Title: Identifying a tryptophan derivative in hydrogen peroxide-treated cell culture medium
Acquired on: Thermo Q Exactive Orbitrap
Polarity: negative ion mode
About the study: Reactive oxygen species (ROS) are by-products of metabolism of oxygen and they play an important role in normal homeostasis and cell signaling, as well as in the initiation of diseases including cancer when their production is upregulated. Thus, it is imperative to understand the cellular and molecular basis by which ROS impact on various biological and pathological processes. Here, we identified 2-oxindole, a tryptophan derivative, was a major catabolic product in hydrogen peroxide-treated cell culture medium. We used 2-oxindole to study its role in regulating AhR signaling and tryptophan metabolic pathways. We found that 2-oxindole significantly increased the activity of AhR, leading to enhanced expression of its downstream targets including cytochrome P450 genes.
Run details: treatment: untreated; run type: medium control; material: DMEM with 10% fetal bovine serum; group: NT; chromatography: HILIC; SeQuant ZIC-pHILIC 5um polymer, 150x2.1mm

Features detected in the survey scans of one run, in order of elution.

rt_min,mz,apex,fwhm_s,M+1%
11.42,171.067,9.1e4,11,-
11.42,478.159,9.0e4,8,-
11.42,91.039,9.0e4,14,-
11.42,134.035,8.7e4,8,-
11.42,105.045,8.4e4,6,-
11.42,150.066,8.1e4,8,-
11.42,159.067,7.5e4,33,-
11.42,660.230,7.1e4,8,-
11.42,203.000,6.2e4,11,-
11.42,93.018,5.6e4,7,-
11.42,108.019,5.4e4,13,-
11.42,172.062,5.2e4,10,-
11.42,489.143,5.2e4,16,-
11.42,216.088,4.7e4,8,-
11.42,189.077,4.7e4,27,-
11.42,138.066,4.5e4,10,-
11.42,334.129,4.5e4,10,-
11.42,103.071,4.2e4,16,-
11.42,408.087,4.0e4,11,-
11.42,190.073,3.7e4,10,-
11.42,628.528,3.4e4,19,-
11.42,129.058,3.4e4,12,-
11.42,247.093,3.2e4,13,-
11.42,157.133,2.7e4,31,-
11.42,166.061,2.6e4,21,-
11.42,146.109,2.6e4,13,-
11.42,226.272,2.6e4,17,-
11.42,337.129,2.3e4,16,-
11.45,244.127,1.7e5,7,-
11.45,512.179,5.9e4,9,-
11.45,905.066,3.2e4,36,-
11.45,353.545,3.0e4,24,-
11.45,102.073,3.0e4,10,-
11.45,128.061,2.9e4,15,-
11.45,192.033,2.9e4,9,-
11.45,187.001,2.5e4,19,-
11.45,226.270,2.4e4,29,-
11.48,243.988,1.7e5,7,-
11.48,123.992,1.4e5,16,-
11.48,98.973,1.2e5,17,-
11.48,352.091,1.0e5,14,-
11.48,182.013,9.3e4,18,-
11.48,351.094,7.5e4,14,-
11.48,513.175,7.1e4,12,-
11.48,147.139,6.3e4,15,-
11.48,131.045,6.0e4,16,-
11.48,306.052,5.1e4,11,-
11.48,146.141,4.8e4,18,-
11.48,695.246,4.3e4,9,-
11.48,200.069,4.2e4,11,-
11.48,238.016,3.9e4,16,-
11.48,153.032,3.1e4,19,-
11.48,246.216,2.9e4,12,-
11.48,97.635,2.9e4,12,-
11.48,244.267,2.7e4,11,-
11.48,243.852,2.6e4,11,-
11.48,133.888,2.5e4,26,-
11.50,228.064,2.2e5,16,-
11.50,96.986,1.8e5,11,-
11.50,243.075,1.7e5,16,-
11.50,218.035,1.3e5,18,-
11.50,278.047,7.0e4,16,-
11.50,322.037,6.7e4,21,-
11.50,266.041,6.6e4,17,-
11.50,696.243,6.5e4,11,-
11.50,610.193,6.2e4,8,-
11.50,132.042,5.4e4,10,-
11.50,220.032,4.8e4,14,-
11.50,78.971,3.8e4,12,-
11.50,241.930,3.2e4,12,-
11.50,136.961,3.1e4,22,-
11.50,152.926,3.0e4,12,-
11.50,343.091,2.7e4,8,-
11.50,461.777,2.6e4,22,-
11.50,535.158,2.6e4,13,-
11.50,125.000,2.6e4,15,-
11.50,279.348,2.3e4,18,-
11.54,244.129,1.9e5,16,-
11.54,243.991,1.6e5,9,-
11.54,116.071,1.4e5,111,-
11.54,226.048,1.1e5,16,-
11.54,180.951,1.1e5,19,-
11.54,449.108,9.1e4,17,-
11.54,182.014,8.0e4,13,-
11.54,130.050,7.0e4,13,-
11.54,461.114,6.0e4,12,-
11.54,118.950,6.0e4,15,-
11.54,131.047,4.8e4,11,-
11.54,731.260,4.4e4,8,-
11.54,212.834,4.0e4,8,-
11.54,242.080,3.2e4,17,-
11.54,349.121,2.4e4,12,-
11.54,221.800,2.4e4,9,-
11.57,96.951,1.7e5,13,-
11.57,272.054,1.2e5,13,-
11.57,328.042,3.6e4,17,-
11.57,223.798,3.2e4,6,-
11.57,136.948,3.2e4,19,-
11.57,159.029,3.0e4,27,-
11.57,241.012,2.8e4,12,-
11.57,443.103,2.6e4,19,-
11.57,284.039,2.4e4,11,-
11.59,300.049,2.0e5,16,11
11.59,96.986,1.3e5,18,-
11.59,91.039,9.4e4,5,-
11.59,182.103,7.3e4,11,-
11.59,100.039,3.1e4,86,-
11.59,166.027,2.9e4,15,-
11.59,266.028,2.8e4,16,-
11.59,78.945,2.8e4,19,-
11.59,154.026,2.6e4,15,-
11.59,78.971,2.5e4,15,-
11.61,91.029,1.7e5,8,-
11.61,558.066,9.6e4,14,-
11.61,94.997,6.1e4,8,-
11.61,191.093,3.1e4,5,-
11.61,210.078,2.9e4,8,-
11.61,119.024,2.6e4,5,-
11.63,163.062,2.0e5,8,-
11.63,131.035,1.9e5,8,-
11.63,92.024,1.9e5,13,-
11.63,148.051,1.4e5,5,-
11.63,133.051,1.4e5,7,-
11.63,133.053,1.3e5,7,-
11.63,121.051,1.3e5,14,-
11.63,559.062,1.2e5,16,-
11.63,122.035,1.1e5,14,-
11.63,120.056,1.1e5,8,-
11.63,186.078,1.1e5,5,-
11.63,157.051,1.0e5,5,-
11.63,118.040,9.1e4,5,-
11.63,171.067,8.9e4,5,-
11.63,147.067,8.3e4,15,-
11.63,159.067,8.2e4,5,-
11.63,130.040,8.0e4,5,-
11.63,105.045,8.0e4,17,-
11.63,150.066,7.8e4,13,-
11.63,108.019,7.8e4,13,-
11.63,560.059,7.7e4,12,-
11.63,123.055,7.7e4,15,-
11.63,175.062,7.2e4,8,-
11.63,189.077,6.4e4,5,-
11.63,90.009,6.4e4,5,-
11.63,172.062,6.3e4,5,-
11.63,135.039,5.7e4,7,-
11.63,162.066,5.4e4,15,-
11.63,138.066,4.9e4,13,-
11.63,198.078,4.8e4,5,-
11.63,177.077,4.7e4,19,-
11.63,190.073,4.5e4,13,-
11.63,213.089,4.4e4,5,-
11.63,202.073,4.3e4,5,-
11.63,146.071,4.2e4,5,-
11.63,173.083,4.1e4,5,-
11.63,216.089,4.0e4,5,-
11.63,214.073,3.8e4,7,-
11.63,187.062,3.8e4,8,-
11.63,144.056,3.4e4,5,-
11.63,160.051,3.4e4,5,-
11.63,158.046,3.0e4,5,-
11.63,162.078,2.9e4,17,-
11.63,225.089,2.9e4,5,-
11.63,188.057,2.8e4,4,-
11.63,204.088,2.7e4,7,-
11.63,173.045,2.7e4,10,-
11.63,160.061,2.6e4,7,-
11.63,161.082,2.6e4,14,-
11.63,183.066,2.5e4,8,-
11.63,279.525,2.4e4,12,-
11.63,164.082,2.4e4,8,-
11.65,136.036,1.4e5,8,-
11.65,315.096,1.0e5,11,-
11.65,111.055,4.1e4,31,-
11.65,136.862,2.6e4,11,-
11.68,132.998,1.7e5,8,-
11.68,132.001,1.5e5,11,-
11.68,137.010,7.4e4,14,-
11.68,320.107,5.8e4,10,-
11.68,137.069,4.9e4,11,-
11.68,119.029,4.0e4,14,-
11.68,279.027,2.5e4,14,-
11.70,316.093,1.3e5,12,-
11.70,154.011,1.2e5,10,-
11.70,155.008,1.2e5,12,-
11.70,247.039,7.7e4,14,-
11.70,135.039,7.0e4,8,-
11.70,159.022,6.2e4,10,-
11.70,288.047,4.6e4,11,-
11.70,338.076,3.8e4,9,-
11.70,337.079,2.7e4,13,-
11.70,289.044,2.4e4,10,-
11.72,114.019,1.0e5,14,-
11.72,115.016,1.0e5,14,-
11.72,211.001,8.0e4,18,-
11.72,119.016,7.8e4,14,-
11.72,94.996,6.9e4,13,-
11.72,139.044,5.3e4,14,-
11.72,159.066,4.9e4,8,-
11.72,97.040,3.5e4,21,-
11.72,309.055,3.4e4,10,-
11.72,257.091,3.3e4,12,-
11.72,91.049,3.1e4,14,-
11.72,287.050,2.7e4,12,-
11.74,91.029,1.5e5,10,-
11.74,136.051,9.9e4,15,-
11.74,82.040,8.8e4,15,-
11.74,110.035,8.3e4,15,-
11.74,68.013,7.9e4,10,-
11.74,304.044,7.2e4,10,-
11.74,121.040,5.0e4,17,-
11.74,171.067,4.8e4,14,-
11.74,95.024,4.4e4,15,-
11.74,175.062,4.4e4,4,-
11.74,160.062,2.8e4,8,-
11.74,84.019,2.7e4,11,-
11.74,96.056,2.6e4,18,-
11.74,134.071,2.5e4,14,-
11.77,132.999,1.1e5,17,-
11.77,132.002,8.9e4,14,-
11.77,305.041,8.4e4,10,-
11.77,181.013,7.9e4,13,-
11.77,397.115,7.6e4,11,-
11.77,354.073,7.3e4,13,-
11.77,192.988,4.9e4,11,-
11.77,137.011,4.7e4,15,-
11.77,171.046,3.7e4,14,-
11.77,214.104,3.3e4,10,-
11.77,74.035,2.6e4,12,-
11.77,69.008,2.4e4,37,-
11.79,215.045,8.6e4,11,-
11.79,469.127,6.2e4,15,-
11.79,236.030,6.1e4,11,-
11.79,306.993,4.5e4,14,-
11.79,468.130,4.4e4,15,-
11.79,386.063,3.4e4,10,-
11.81,299.113,5.9e4,11,-
11.81,77.027,5.7e4,14,-
11.81,219.077,2.6e4,9,-
11.84,94.962,6.6e4,11,-
11.84,117.042,5.5e4,11,-
11.84,305.996,2.9e4,14,-
11.84,91.005,2.4e4,49,-
11.86,115.043,1.8e5,8,-
11.86,307.115,1.4e5,11,11
11.86,287.102,9.8e4,11,-
11.86,177.040,4.9e4,23,-
11.86,218.080,4.1e4,11,-
11.86,217.082,3.6e4,11,-
11.86,72.008,3.5e4,19,-
11.86,136.862,2.9e4,15,-
11.86,288.099,2.8e4,9,-
11.89,84.008,1.7e5,63,-
11.89,231.060,8.3e4,10,-
11.89,144.027,6.7e4,14,-
11.89,159.992,5.9e4,12,-
11.89,232.057,5.6e4,10,-
11.89,144.014,5.0e4,14,-
11.89,229.012,4.7e4,15,-
11.89,217.063,4.6e4,8,-
11.89,279.997,4.3e4,12,-
11.89,388.014,3.9e4,9,-
11.89,247.093,3.9e4,12,-
11.89,248.090,3.7e4,10,-
11.89,188.017,3.2e4,12,-
11.89,305.058,3.0e4,11,-
11.89,218.060,2.3e4,7,-
11.91,278.997,1.5e5,11,-
11.91,248.984,1.1e5,15,-
11.91,244.095,8.3e4,12,-
11.91,104.015,7.5e4,10,-
11.91,104.053,5.8e4,9,-
11.91,282.008,5.0e4,11,-
11.91,243.098,4.7e4,14,-
11.91,245.093,3.8e4,14,-
11.91,145.024,2.6e4,9,-
11.91,212.962,2.5e4,15,-
11.91,275.102,2.4e4,12,-
11.93,170.996,5.8e4,57,-
11.93,326.961,5.6e4,12,-
11.93,285.986,4.2e4,11,-
11.93,303.534,3.5e4,15,-
11.93,355.978,2.6e4,12,-
11.93,402.003,2.5e4,9,-
11.95,191.021,2.4e4,8,-
11.97,313.044,9.2e4,11,-
11.97,278.034,6.3e4,12,-
11.97,211.025,5.4e4,11,-
11.97,120.980,4.7e4,11,-
11.97,288.006,4.3e4,12,-
11.97,234.075,2.7e4,34,-
12.00,303.032,1.9e5,15,-
12.00,302.534,1.6e5,15,-
12.00,232.010,1.4e5,11,-
12.00,192.017,1.1e5,12,10
12.00,614.138,6.1e4,12,-
12.00,393.095,4.7e4,12,-
12.00,204.064,4.5e4,26,-
12.00,421.065,3.1e4,8,-
12.00,139.006,2.9e4,35,-
12.02,94.963,6.6e4,20,-
12.02,613.141,5.5e4,11,-
12.02,175.062,2.9e4,14,-
12.04,328.981,1.0e5,9,-
12.04,259.035,8.3e4,11,-
12.04,82.953,3.2e4,34,-
12.04,136.862,2.6e4,11,-
12.06,251.003,1.5e5,11,-
12.06,73.028,1.4e5,15,-
12.06,324.945,6.4e4,14,-
12.06,99.008,4.9e4,12,-
12.06,250.007,3.6e4,11,-
12.06,152.046,3.5e4,12,-
12.06,233.078,3.4e4,34,-
12.06,327.985,2.6e4,9,-
12.08,103.039,1.1e5,23,-
12.08,364.096,3.0e4,14,-
12.11,246.968,1.1e5,15,-
12.11,116.995,2.8e4,12,-
12.11,404.105,2.7e4,14,-
12.13,175.024,9.3e4,14,-
12.15,136.040,2.8e4,16,-
12.18,367.991,7.5e4,25,-
12.18,134.046,3.7e4,38,-
12.20,363.984,1.8e5,24,-
12.20,94.996,7.2e4,7,-
12.20,203.067,4.7e4,27,-
12.20,135.043,3.8e4,31,-
12.22,91.039,8.5e4,11,-
12.22,230.080,3.2e4,14,-
12.24,94.996,6.2e4,15,-
12.24,229.083,2.8e4,16,-
12.24,146.027,2.8e4,37,-
12.27,211.999,6.0e4,13,-
12.27,91.029,5.6e4,19,-
12.29,216.007,2.7e4,15,-
12.31,94.962,7.0e4,11,-
12.31,286.912,5.6e4,36,-
12.31,174.961,2.9e4,34,-
12.31,172.916,2.3e4,12,-
12.33,427.019,8.3e4,30,-
12.33,428.016,5.9e4,30,-
12.33,167.996,5.6e4,11,-
12.33,426.023,4.6e4,28,-
12.33,288.909,2.4e4,34,-
12.36,160.024,3.2e4,15,-
12.36,236.953,3.2e4,36,23
12.38,134.972,6.2e4,35,-
12.38,280.104,3.9e4,11,-
12.38,336.899,3.9e4,39,27
12.38,406.903,2.4e4,36,-
12.40,194.939,7.5e4,37,-
12.40,228.932,3.1e4,27,-
12.40,155.946,3.1e4,35,-
12.42,150.030,1.2e5,12,-
12.42,318.980,4.9e4,12,-
12.42,166.957,4.0e4,46,-
12.42,276.932,2.8e4,36,-
12.42,105.037,2.7e4,12,-
12.44,166.995,6.7e4,11,-
12.44,396.957,4.3e4,15,-
12.44,134.960,2.7e4,42,-
12.44,206.988,2.4e4,11,-
12.47,229.012,1.8e5,23,5
12.47,156.942,1.1e5,38,-
12.47,162.959,6.6e4,32,-
12.47,140.965,6.4e4,41,14
12.47,188.939,4.8e4,34,-
12.47,222.915,4.6e4,32,-
12.47,258.921,3.0e4,46,-
12.47,344.976,2.9e4,12,-
12.49,116.927,5.1e4,42,-
12.49,122.967,5.0e4,43,-
12.49,198.954,4.9e4,89,-
12.49,118.917,3.1e4,34,-
12.53,173.957,2.0e5,34,-
12.53,174.954,1.2e5,35,-
12.53,323.042,6.4e4,14,-
12.53,180.957,4.7e4,34,13
12.53,184.967,3.6e4,36,-
12.56,322.045,6.1e4,12,-
12.56,310.902,6.0e4,32,-
12.56,193.035,5.8e4,22,-
12.56,336.062,4.4e4,14,-
12.56,233.924,3.2e4,32,-
12.56,292.892,2.7e4,32,-
12.58,313.931,1.3e5,32,-
12.58,209.934,2.4e4,38,-
12.60,96.976,2.0e5,153,-
12.60,210.931,1.0e5,37,-
12.60,194.905,6.0e4,42,-
12.60,116.959,4.4e4,141,-
12.60,220.059,4.0e4,14,-
12.60,219.062,3.6e4,14,-
12.60,152.970,2.8e4,37,-
12.63,80.964,9.8e4,89,-
12.63,377.023,5.6e4,10,-
12.63,355.029,3.5e4,11,-
12.63,170.832,2.5e4,15,-
12.65,371.007,3.5e4,11,-
12.69,91.029,2.0e5,17,-
